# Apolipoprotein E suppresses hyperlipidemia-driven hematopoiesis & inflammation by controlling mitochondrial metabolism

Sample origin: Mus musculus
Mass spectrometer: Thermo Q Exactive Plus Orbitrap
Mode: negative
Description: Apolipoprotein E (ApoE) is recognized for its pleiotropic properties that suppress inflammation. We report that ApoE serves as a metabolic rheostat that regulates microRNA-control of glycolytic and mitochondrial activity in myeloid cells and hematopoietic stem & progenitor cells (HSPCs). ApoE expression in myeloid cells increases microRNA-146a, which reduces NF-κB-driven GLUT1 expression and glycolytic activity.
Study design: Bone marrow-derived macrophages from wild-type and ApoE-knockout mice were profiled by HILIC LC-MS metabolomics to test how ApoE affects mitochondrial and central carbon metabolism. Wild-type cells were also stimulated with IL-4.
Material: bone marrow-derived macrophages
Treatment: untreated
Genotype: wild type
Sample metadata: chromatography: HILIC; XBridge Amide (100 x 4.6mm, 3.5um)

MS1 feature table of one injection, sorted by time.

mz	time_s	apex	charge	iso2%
851.556	667	3.5e5	-	-
687.548	667	3.3e5	-	-
387.309	667	2.7e5	-	-
387.229	667	2.7e5	-	-
619.023	667	2.3e5	-	-
141.142	667	1.9e5	-	-
824.059	669	7.0e5	-	-
727.023	669	4.2e5	-	-
305.171	669	3.7e5	-	-
386.825	669	2.0e5	-	-
223.112	671	4.3e5	-	-
222.895	671	3.7e5	-	-
304.822	671	3.6e5	-	-
486.007	671	2.7e5	-	-
141.054	671	2.7e5	-	-
141.045	671	2.3e5	-	-
404.004	671	2.2e5	-	-
511.018	671	1.7e5	-	-
487.004	671	1.2e5	-	-
140.999	672	1.1e6	-	-
82.003	672	4.2e5	-	-
263.013	672	4.1e5	-	-
813.021	672	2.5e5	-	-
445.188	672	2.4e5	-	-
222.984	672	1.9e5	-	-
304.965	672	1.7e5	-	-
141.081	674	1.1e6	-	-
238.994	674	7.2e5	-	-
141.002	674	5.7e5	-	-
141.042	674	3.1e5	-	-
125.044	676	2.5e5	-	-
227.065	676	1.2e5	-	-
321.081	677	3.4e5	-	-
322.001	677	2.1e5	-	-
60.020	677	7.4e4	-	-
319.003	679	2.3e5	-	-
403.084	679	1.1e5	-	-
400.022	681	1.1e6	1	-
241.031	681	8.4e5	-	-
267.091	681	7.4e5	-	-
236.999	681	6.6e5	-	-
307.068	681	3.6e5	-	-
564.030	681	3.5e5	-	-
120.017	681	3.4e5	-	-
351.112	681	3.2e5	-	-
243.028	681	3.1e5	-	-
295.086	681	2.7e5	-	-
367.090	681	2.6e5	-	-
401.131	681	2.4e5	-	-
303.035	681	2.4e5	-	-
646.034	681	2.1e5	-	-
144.067	681	2.1e5	-	-
159.067	681	2.1e5	-	-
200.054	681	2.0e5	-	-
297.102	681	1.9e5	-	-
385.099	681	1.9e5	-	-
343.045	681	1.9e5	-	-
401.006	681	1.8e5	-	-
422.150	681	1.8e5	-	-
395.150	681	1.6e5	-	-
133.051	681	1.6e5	-	-
137.028	681	1.3e5	-	-
283.086	681	1.3e5	-	-
323.117	681	1.2e5	-	-
324.113	681	1.2e5	-	-
728.038	681	1.1e5	-	-
366.123	681	1.1e5	-	-
339.113	681	1.0e5	-	-
337.097	681	1.0e5	-	-
318.069	681	1.0e5	-	-
242.104	681	9.3e4	-	-
341.109	681	9.1e4	-	-
120.057	681	7.6e4	-	-
317.074	681	7.1e4	-	-
309.102	681	4.7e4	-	-
154.012	682	6.2e5	-	-
482.025	682	5.3e5	-	-
115.004	682	4.9e5	-	-
180.038	682	3.1e5	-	-
323.045	682	3.0e5	-	-
222.030	682	2.3e5	-	-
197.093	682	2.0e5	-	-
114.020	682	1.7e5	-	-
281.052	682	1.6e5	-	-
131.989	682	1.3e5	-	-
140.242	682	1.2e5	-	-
310.141	682	1.1e5	-	-
222.062	682	8.8e4	-	-
120.035	682	7.7e4	-	-
367.108	682	4.5e4	-	-
309.032	684	4.7e5	-	-
287.050	684	4.2e5	-	-
331.014	684	3.9e5	-	-
197.049	684	3.8e5	-	-
251.989	684	3.1e5	-	-
301.141	684	2.4e5	-	-
189.989	684	2.2e5	-	-
82.003	684	2.2e5	-	-
413.018	684	2.1e5	-	-
211.971	684	1.9e5	-	-
333.993	684	1.6e5	-	-
133.028	684	1.6e5	-	-
415.996	684	1.2e5	-	-
247.971	684	1.2e5	-	-
241.120	684	1.0e5	-	-
577.025	684	9.8e4	-	-
186.077	684	9.1e4	-	-
225.062	684	8.1e4	-	-
217.083	684	7.7e4	-	-
119.030	684	7.5e4	-	-
119.039	684	7.4e4	-	-
406.166	684	7.3e4	-	-
230.008	684	7.3e4	-	-
299.063	684	6.8e4	-	-
240.992	684	5.9e4	-	-
283.119	684	5.7e4	-	-
114.920	684	4.6e4	-	-
140.842	686	9.4e5	-	-
140.973	686	8.1e5	-	-
124.008	686	2.9e5	-	-
158.911	686	1.2e5	-	-
181.072	686	1.1e5	-	-
437.086	686	1.0e5	-	-
497.999	686	9.6e4	-	-
104.035	686	9.6e4	-	-
213.968	686	9.6e4	-	-
293.974	686	8.4e4	-	-
269.088	686	7.5e4	-	-
145.062	687	3.2e5	-	-
415.104	687	2.6e5	-	-
121.014	687	2.0e5	-	-
254.961	687	1.6e5	-	-
133.052	687	1.4e5	-	-
177.041	687	1.3e5	-	-
123.012	687	9.5e4	-	-
127.051	687	8.7e4	-	-
117.001	687	8.4e4	-	-
379.087	687	7.9e4	-	-
222.098	687	6.9e4	-	-
335.129	687	4.2e4	-	-
215.015	689	8.0e5	-	-
217.012	689	3.0e5	-	-
308.099	689	2.5e5	-	-
143.992	689	2.3e5	-	-
376.102	689	2.1e5	-	-
180.088	689	1.6e5	-	-
272.054	689	1.3e5	-	-
76.970	689	7.9e4	-	-
239.104	689	7.2e4	-	-
264.109	689	5.7e4	-	-
140.967	689	5.6e4	-	-
195.034	689	4.5e4	-	-
390.103	689	4.4e4	-	-
418.968	689	4.1e4	-	-
117.046	689	4.0e4	-	-
141.193	691	4.3e5	-	-
160.062	691	2.2e5	-	-
168.067	691	1.9e5	-	-
114.936	691	1.2e5	-	-
140.674	692	1.0e5	-	-
141.045	692	8.0e4	-	-
141.053	692	7.2e4	-	-
181.043	692	5.5e4	-	-
185.119	692	4.6e4	-	-
141.012	694	1.1e6	-	-
141.061	694	4.7e5	-	-
163.025	694	2.3e5	-	-
140.242	694	1.2e5	-	-
141.080	696	4.8e5	-	-
137.028	696	8.3e4	-	-
119.031	696	7.9e4	-	-
160.908	696	5.9e4	-	-
149.995	696	5.3e4	-	-
82.041	696	4.6e4	-	-
274.105	696	4.2e4	-	-
254.991	697	1.6e5	-	-
82.004	697	1.2e5	-	-
60.020	697	6.5e4	-	-
140.844	699	5.8e5	-	-
269.076	699	1.9e5	-	-
227.202	699	5.0e4	-	-
247.094	701	6.2e5	-	-
283.029	701	1.1e5	-	-
386.034	701	9.2e4	-	-
351.079	701	7.9e4	-	-
121.944	701	7.9e4	-	-
428.060	701	7.3e4	-	-
348.134	701	4.9e4	-	-
463.013	701	4.5e4	-	-
241.217	701	4.3e4	-	-
133.041	701	4.1e4	-	-
61.988	702	8.1e5	-	-
140.954	702	3.7e5	-	-
258.039	702	3.1e5	-	-
346.057	702	2.7e5	1	-
299.007	702	1.7e5	-	-
158.912	702	1.3e5	-	-
279.094	702	1.0e5	-	-
118.999	702	8.8e4	-	-
280.021	702	7.5e4	-	-
127.015	702	4.5e4	-	-
321.131	704	5.7e5	1	-
277.096	704	2.4e5	-	-
154.995	704	8.9e4	-	-
152.003	704	8.5e4	-	-
314.983	704	5.2e4	-	-
213.018	704	4.4e4	-	-
146.983	704	4.1e4	-	-
140.973	706	4.1e5	-	-
119.947	706	2.4e5	-	-
304.115	706	1.7e5	-	-
134.976	706	1.5e5	-	-
217.083	706	1.2e5	-	-
158.994	706	4.7e4	-	-
225.100	707	7.6e5	1	-
156.044	707	6.5e4	-	-
61.988	709	9.2e5	-	-
83.025	709	6.8e5	-	-
149.009	709	5.3e5	-	-
118.051	709	2.9e5	-	-
94.925	709	1.7e5	-	-
61.020	709	5.8e4	-	-
219.563	711	2.5e5	-	-
141.037	711	2.4e5	-	-
170.047	711	1.0e5	-	-
274.976	711	1.0e5	-	-
146.966	711	7.0e4	-	-
440.134	711	6.7e4	-	-
141.366	711	5.9e4	-	-
137.027	711	5.2e4	-	-
195.051	711	4.3e4	-	-
275.018	711	4.1e4	-	-
171.007	712	1.1e6	-	-
293.029	712	9.7e5	-	-
295.026	712	3.8e5	1	-
170.992	712	3.8e5	-	-
140.956	712	2.4e5	-	-
389.119	712	2.3e5	-	-
158.912	712	1.6e5	-	-
253.010	712	1.4e5	-	-
397.032	712	1.2e5	-	-
252.994	712	1.0e5	-	-
310.995	712	9.4e4	-	-
558.067	712	9.3e4	-	-
356.981	712	6.9e4	-	-
413.054	712	6.6e4	-	-
346.118	712	6.1e4	-	-
179.020	712	5.1e4	-	-
290.951	712	4.5e4	-	-
158.995	712	4.4e4	-	-
335.013	712	4.4e4	-	-
140.988	714	4.9e4	-	-
365.074	714	4.7e4	-	-
225.050	714	4.4e4	-	-
191.108	714	4.4e4	-	-
203.068	716	1.6e5	-	-
141.031	716	5.7e4	-	-
184.039	716	4.6e4	-	-
141.038	717	1.5e5	-	-
125.901	717	1.4e5	-	-
133.053	717	1.4e5	-	-
374.077	717	1.2e5	-	-
128.010	717	9.9e4	-	-
343.092	717	6.7e4	-	-
141.033	717	6.4e4	-	-
170.979	717	5.0e4	-	-
396.059	717	5.0e4	-	-
361.056	719	1.9e5	-	-
98.972	719	1.2e5	-	-
135.030	719	8.2e4	-	-
363.052	719	7.9e4	-	-
294.029	719	7.5e4	-	-
233.078	719	6.1e4	-	-
312.992	719	5.0e4	-	-
189.052	721	1.3e5	-	-
211.034	721	8.3e4	-	-
122.025	721	8.3e4	-	-
429.059	721	6.7e4	-	-
168.991	721	4.2e4	-	-
114.936	723	2.0e5	-	-
171.041	723	1.6e5	-	-
154.037	723	4.5e4	-	-
61.988	724	9.8e5	-	-
92.928	724	2.9e5	-	-
119.032	724	7.4e4	-	-
167.878	724	6.9e4	-	-
243.046	724	6.5e4	-	-
399.029	724	6.2e4	-	-
297.022	724	4.5e4	-	-
141.012	726	7.0e5	-	-
190.971	726	1.9e5	-	-
192.968	726	1.4e5	-	-
125.900	726	1.4e5	-	-
141.194	726	9.3e4	-	-
371.007	726	6.8e4	-	-
304.027	726	5.4e4	-	-
227.060	726	5.1e4	-	-
175.002	729	9.4e5	1	-
174.004	729	1.3e5	-	-
398.105	729	1.0e5	-	-
373.102	729	7.4e4	-	-
189.041	729	4.3e4	-	-
744.110	731	2.5e5	1	-
540.054	731	2.0e5	-	-
371.106	731	1.3e5	-	-
405.033	731	1.3e5	-	-
645.083	731	7.8e4	-	-
826.114	731	5.5e4	-	-
110.025	731	4.6e4	-	-
174.954	733	3.8e5	-	-
141.062	733	2.4e5	-	-
251.981	733	1.2e5	-	-
176.001	733	4.3e4	-	-
252.979	735	6.1e5	-	-
302.534	735	5.5e5	2	-
628.060	735	4.3e5	1	-
198.991	735	1.3e5	-	-
342.079	735	7.6e4	-	-
174.008	735	6.7e4	-	-
345.011	735	6.4e4	-	-
155.203	735	6.3e4	-	-
644.034	735	6.2e4	-	-
371.552	735	6.1e4	-	-
427.015	735	5.4e4	-	-
118.899	735	4.9e4	-	-
154.800	735	4.8e4	-	-
156.984	735	4.5e4	-	-
313.052	735	4.4e4	-	-
245.043	735	4.0e4	-	-
710.064	736	8.7e4	-	-
119.031	736	8.2e4	-	-
254.975	736	6.4e4	-	-
370.870	736	4.6e4	-	-
277.008	738	7.9e5	1	64
134.950	738	1.5e5	-	-
344.007	738	1.1e5	-	-
281.002	738	9.6e4	-	-
259.041	738	6.5e4	-	-
60.020	738	6.0e4	-	-
140.674	738	5.0e4	-	-
321.006	738	4.8e4	-	-
314.929	738	4.4e4	-	-
140.973	740	1.7e5	-	-
125.900	740	1.6e5	-	-
347.041	740	9.8e4	-	-
125.000	740	8.6e4	-	-
176.998	740	6.9e4	-	-
85.005	740	6.2e4	-	-
314.982	740	4.9e4	-	-
169.878	742	6.6e4	-	-
158.995	742	4.9e4	-	-
141.079	743	2.2e5	-	-
119.947	743	1.5e5	-	-
146.966	743	5.5e4	-	-
137.025	743	4.6e4	-	-
260.976	743	4.6e4	-	-
236.953	745	2.2e5	-	-
158.911	745	1.2e5	-	-
253.978	745	5.4e4	-	-
132.953	749	4.0e5	-	-
212.928	749	2.1e5	-	-
178.973	749	1.9e5	-	-
319.009	749	1.5e5	-	-
547.121	749	1.1e5	-	-
330.956	749	1.1e5	-	-
271.041	749	9.0e4	-	-
201.052	749	8.3e4	-	-
219.062	749	7.2e4	-	-
273.057	749	5.8e4	-	-
354.985	749	5.5e4	-	-
278.001	749	4.7e4	-	-
333.060	750	4.2e5	-	-
635.125	750	3.2e5	1	-
334.126	750	3.1e5	1	-
275.036	750	2.2e5	-	-
328.959	750	2.0e5	-	-
140.845	750	1.9e5	-	-
141.037	750	1.1e5	-	-
176.950	750	9.5e4	-	-
300.068	750	8.5e4	-	-
119.170	750	7.3e4	-	-
154.930	750	4.4e4	-	-
130.958	752	1.2e6	-	-
217.072	752	5.1e5	-	-
103.004	752	1.9e5	-	-
247.083	752	1.7e5	-	-
117.929	752	1.5e5	-	-
215.056	752	1.2e5	-	-
322.045	752	5.3e4	-	-
219.051	754	1.0e6	-	-
163.025	754	8.6e5	-	-
118.999	754	8.2e5	-	-
223.025	754	7.4e5	-	-
245.031	754	4.8e5	-	-
259.046	754	4.5e5	-	-
273.038	754	4.3e5	-	-
195.906	754	3.5e5	-	-
177.041	754	2.5e5	-	-
261.062	754	2.5e5	-	-
201.041	754	2.3e5	-	-
